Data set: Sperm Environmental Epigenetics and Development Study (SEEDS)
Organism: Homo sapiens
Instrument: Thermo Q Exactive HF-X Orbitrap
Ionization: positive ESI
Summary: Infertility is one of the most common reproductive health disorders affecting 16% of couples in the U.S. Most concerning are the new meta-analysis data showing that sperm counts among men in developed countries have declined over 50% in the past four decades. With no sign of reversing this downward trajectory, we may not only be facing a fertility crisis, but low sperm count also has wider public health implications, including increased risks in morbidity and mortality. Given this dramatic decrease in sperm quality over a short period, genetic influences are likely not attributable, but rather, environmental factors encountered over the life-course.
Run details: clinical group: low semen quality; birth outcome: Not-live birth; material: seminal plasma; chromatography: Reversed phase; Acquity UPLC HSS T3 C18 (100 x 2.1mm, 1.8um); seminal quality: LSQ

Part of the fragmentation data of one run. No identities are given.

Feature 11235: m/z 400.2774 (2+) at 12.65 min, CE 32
(369.197, 1.00)
(84.081, 0.68)
(391.267, 0.67)
(364.258, 0.52)
(359.260, 0.50)
(341.240, 0.39)
(349.758, 0.35)
(83.085, 0.31)
(268.849, 0.29)
(68.905, 0.29)

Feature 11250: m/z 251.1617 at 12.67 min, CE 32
(98.984, 1.00)
(173.010, 0.24)
(206.979, 0.20)
(161.012, 0.16)
(188.971, 0.10)
(236.993, 0.10)
(219.019, 0.09)
(174.992, 0.08)
(218.979, 0.07)
(191.021, 0.07)
(99.081, 0.07)
(84.960, 0.07)
(219.058, 0.05)
(158.995, 0.05)
(80.948, 0.05)
(191.059, 0.05)
(139.072, 0.04)
(116.985, 0.04)

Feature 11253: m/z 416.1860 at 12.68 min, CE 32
(370.279, 1.00)
(284.069, 0.81)
(384.171, 0.66)
(313.078, 0.52)
(244.040, 0.51)
(226.159, 0.49)
(55.935, 0.46)
(266.064, 0.43)
(233.143, 0.43)
(262.050, 0.38)
(246.150, 0.35)
(289.205, 0.31)
(402.172, 0.25)
(244.207, 0.25)
(283.233, 0.21)
(72.937, 0.19)
(104.063, 0.18)
(136.842, 0.17)

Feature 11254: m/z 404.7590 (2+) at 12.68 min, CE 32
(391.180, 1.00)
(373.169, 0.93)
(395.756, 0.42)
(386.747, 0.35)
(404.762, 0.28)
(387.235, 0.26)
(363.747, 0.23)
(396.257, 0.23)
(205.123, 0.22)
(369.209, 0.21)
(377.744, 0.16)
(183.103, 0.14)
(355.157, 0.12)
(299.200, 0.11)
(351.192, 0.10)
(378.256, 0.10)
(386.245, 0.10)
(302.769, 0.10)

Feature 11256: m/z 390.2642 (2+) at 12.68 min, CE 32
(390.262, 1.00)
(349.249, 0.64)
(372.254, 0.50)
(84.081, 0.49)
(358.197, 0.47)
(340.245, 0.33)
(349.754, 0.24)
(381.262, 0.23)
(85.029, 0.21)
(81.070, 0.19)
(55.055, 0.18)
(372.761, 0.17)
(381.769, 0.16)
(95.086, 0.15)
(308.212, 0.14)
(344.207, 0.14)
(99.080, 0.13)
(363.244, 0.13)

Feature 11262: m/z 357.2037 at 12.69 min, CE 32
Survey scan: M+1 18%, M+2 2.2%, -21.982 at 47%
(357.204, 1.00)

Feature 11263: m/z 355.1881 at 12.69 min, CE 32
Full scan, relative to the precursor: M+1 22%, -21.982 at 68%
(355.185, 1.00)
(337.186, 0.01)
(341.241, 0.01)

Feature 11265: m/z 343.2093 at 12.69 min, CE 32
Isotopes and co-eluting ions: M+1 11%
(343.210, 1.00)
(311.112, 0.02)
(84.960, 0.01)
(325.213, 0.01)
(329.130, 0.01)

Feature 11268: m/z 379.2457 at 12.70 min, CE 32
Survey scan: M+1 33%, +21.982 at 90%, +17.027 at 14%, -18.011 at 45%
(343.228, 1.00)
(361.240, 0.99)
(347.171, 0.67)

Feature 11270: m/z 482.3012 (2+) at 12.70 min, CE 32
(482.294, 1.00)
(123.044, 0.19)
(473.293, 0.18)
(165.055, 0.16)
(472.792, 0.15)
(464.289, 0.14)
(107.050, 0.10)
(119.050, 0.10)
(463.783, 0.10)
(147.044, 0.08)
(473.795, 0.08)
(450.299, 0.07)
(182.082, 0.07)
(419.857, 0.07)
(467.910, 0.07)
(440.783, 0.06)
(441.283, 0.06)
(455.277, 0.05)

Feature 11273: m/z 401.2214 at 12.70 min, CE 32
(369.196, 1.00)
(387.205, 0.35)
(239.099, 0.11)
(383.220, 0.08)
(296.104, 0.05)

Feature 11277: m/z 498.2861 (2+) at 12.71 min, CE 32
(498.290, 1.00)
(489.281, 0.43)
(489.782, 0.21)
(480.279, 0.20)
(123.045, 0.20)
(165.055, 0.18)
(119.049, 0.14)
(107.049, 0.12)
(147.045, 0.12)
(182.081, 0.08)
(136.076, 0.07)
(81.070, 0.06)
(480.777, 0.06)
(475.281, 0.05)
(466.279, 0.05)
(452.249, 0.05)
(446.292, 0.05)
(84.081, 0.04)

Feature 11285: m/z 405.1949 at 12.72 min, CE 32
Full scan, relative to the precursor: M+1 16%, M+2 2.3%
(391.179, 1.00)
(373.169, 0.55)
(405.192, 0.08)
(265.113, 0.05)
(223.065, 0.03)
(355.160, 0.02)
(259.063, 0.02)

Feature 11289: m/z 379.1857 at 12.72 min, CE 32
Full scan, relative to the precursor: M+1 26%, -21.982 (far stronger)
(379.184, 1.00)
(379.412, 0.01)

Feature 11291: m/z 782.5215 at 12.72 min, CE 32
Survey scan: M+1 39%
(782.519, 1.00)
(764.481, 0.05)
(86.940, 0.04)
(538.352, 0.03)
(520.357, 0.02)
(81.070, 0.02)
(310.182, 0.02)
(308.168, 0.02)
(423.261, 0.02)
(552.379, 0.02)
(438.270, 0.02)
(432.290, 0.02)
(309.176, 0.01)
(424.253, 0.01)
(296.169, 0.01)
(566.362, 0.01)
(390.241, 0.01)
(392.252, 0.01)

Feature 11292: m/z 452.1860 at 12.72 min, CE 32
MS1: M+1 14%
(388.133, 1.00)
(274.029, 0.21)
(289.053, 0.20)
(332.106, 0.19)
(420.132, 0.18)
(276.045, 0.13)
(345.079, 0.11)
(292.041, 0.11)
(55.935, 0.11)
(370.122, 0.09)
(237.022, 0.08)
(402.112, 0.06)
(392.179, 0.06)
(72.937, 0.05)
(346.120, 0.05)
(275.037, 0.05)
(165.971, 0.04)
(374.169, 0.04)

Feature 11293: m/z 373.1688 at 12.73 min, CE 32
(355.182, 1.00)
(265.111, 0.81)
(223.064, 0.79)
(241.074, 0.46)
(171.069, 0.30)
(183.032, 0.29)
(171.036, 0.27)
(185.049, 0.26)
(341.234, 0.26)
(177.022, 0.24)
(195.033, 0.24)
(56.965, 0.22)
(258.927, 0.21)

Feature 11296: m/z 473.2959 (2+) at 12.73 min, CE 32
(473.298, 1.00)
(464.289, 0.29)
(123.044, 0.15)
(464.792, 0.13)
(107.049, 0.10)
(147.044, 0.09)
(165.053, 0.09)
(463.790, 0.08)
(455.291, 0.08)
(119.049, 0.08)
(448.310, 0.06)
(450.297, 0.06)
(81.070, 0.05)
(84.081, 0.05)
(248.168, 0.05)
(441.291, 0.05)
(455.790, 0.05)
(334.239, 0.03)

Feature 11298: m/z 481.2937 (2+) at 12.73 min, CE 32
(472.290, 1.00)
(165.054, 0.64)
(463.290, 0.54)
(123.044, 0.52)
(472.788, 0.50)
(119.049, 0.37)
(463.784, 0.33)
(147.045, 0.32)
(471.789, 0.31)
(107.049, 0.31)
(467.909, 0.28)
(81.070, 0.26)
(449.289, 0.24)
(440.282, 0.23)
(182.082, 0.22)
(462.783, 0.21)
(454.276, 0.20)
(449.788, 0.19)

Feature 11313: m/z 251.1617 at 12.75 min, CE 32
(98.984, 1.00)
(173.011, 0.30)
(206.981, 0.17)
(236.992, 0.14)
(161.011, 0.13)
(188.971, 0.12)
(218.979, 0.11)
(174.995, 0.09)
(99.081, 0.08)
(80.948, 0.08)
(84.960, 0.08)
(219.018, 0.06)
(158.996, 0.06)
(219.057, 0.05)
(170.964, 0.05)
(148.839, 0.05)
(109.103, 0.04)
(95.858, 0.04)

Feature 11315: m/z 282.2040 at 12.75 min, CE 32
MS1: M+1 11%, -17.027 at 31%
(250.178, 1.00)
(282.207, 0.75)
(166.095, 0.05)
(84.960, 0.05)
(253.881, 0.04)
(250.117, 0.04)
(80.948, 0.03)
(165.092, 0.03)
(250.237, 0.03)

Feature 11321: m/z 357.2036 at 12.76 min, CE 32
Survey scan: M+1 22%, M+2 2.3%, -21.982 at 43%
(357.203, 1.00)
(84.212, 0.01)

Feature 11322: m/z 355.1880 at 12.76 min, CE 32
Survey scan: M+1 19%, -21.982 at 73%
(355.188, 1.00)
(337.185, 0.01)

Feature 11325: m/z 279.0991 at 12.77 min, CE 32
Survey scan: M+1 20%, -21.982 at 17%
(279.097, 1.00)
(149.024, 0.30)
(84.960, 0.12)
(232.925, 0.08)
(217.002, 0.07)
(233.069, 0.07)
(235.013, 0.06)
(208.884, 0.05)
(265.028, 0.04)
(247.011, 0.04)
(214.918, 0.04)
(95.086, 0.03)
(190.872, 0.03)
(204.999, 0.03)
(218.868, 0.03)
(186.990, 0.03)
(235.892, 0.03)

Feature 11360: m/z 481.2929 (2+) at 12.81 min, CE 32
(472.290, 1.00)
(472.796, 0.54)
(463.281, 0.52)
(81.070, 0.39)
(123.044, 0.28)
(165.055, 0.27)
(471.786, 0.25)
(147.044, 0.25)
(119.049, 0.24)
(440.281, 0.22)
(467.907, 0.21)
(463.779, 0.20)
(107.049, 0.20)
(84.080, 0.20)
(458.291, 0.18)
(419.858, 0.18)
(86.097, 0.18)
(449.781, 0.17)

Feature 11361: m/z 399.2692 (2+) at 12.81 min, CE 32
(349.251, 1.00)
(372.249, 0.95)
(379.188, 0.94)
(381.271, 0.90)
(340.243, 0.79)
(358.250, 0.77)
(397.194, 0.66)
(297.111, 0.64)
(84.081, 0.60)
(390.265, 0.56)
(744.798, 0.49)
(81.071, 0.40)
(97.608, 0.40)

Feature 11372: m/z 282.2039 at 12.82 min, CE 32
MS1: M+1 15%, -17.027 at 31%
(250.178, 1.00)
(282.202, 0.96)
(264.178, 0.06)
(253.883, 0.03)
(212.113, 0.03)
(84.960, 0.03)
(166.097, 0.03)

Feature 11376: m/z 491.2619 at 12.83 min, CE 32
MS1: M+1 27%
(481.789, 1.00)
(84.081, 0.92)
(302.776, 0.91)
(81.070, 0.89)
(482.291, 0.86)
(107.049, 0.56)
(468.799, 0.54)
(468.287, 0.52)
(123.044, 0.47)
(191.823, 0.46)

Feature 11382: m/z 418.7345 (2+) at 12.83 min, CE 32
(409.727, 1.00)
(418.735, 0.76)
(373.167, 0.65)
(400.722, 0.63)
(391.175, 0.59)
(410.228, 0.49)
(387.150, 0.32)
(401.232, 0.30)
(405.193, 0.29)
(81.070, 0.27)
(391.715, 0.22)
(99.081, 0.14)
(409.200, 0.11)
(464.307, 0.10)
(332.131, 0.10)
(86.097, 0.10)
(59.929, 0.09)
(375.179, 0.09)

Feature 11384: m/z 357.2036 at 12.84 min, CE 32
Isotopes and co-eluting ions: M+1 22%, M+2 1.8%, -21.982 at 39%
(357.204, 1.00)
(357.415, 0.01)
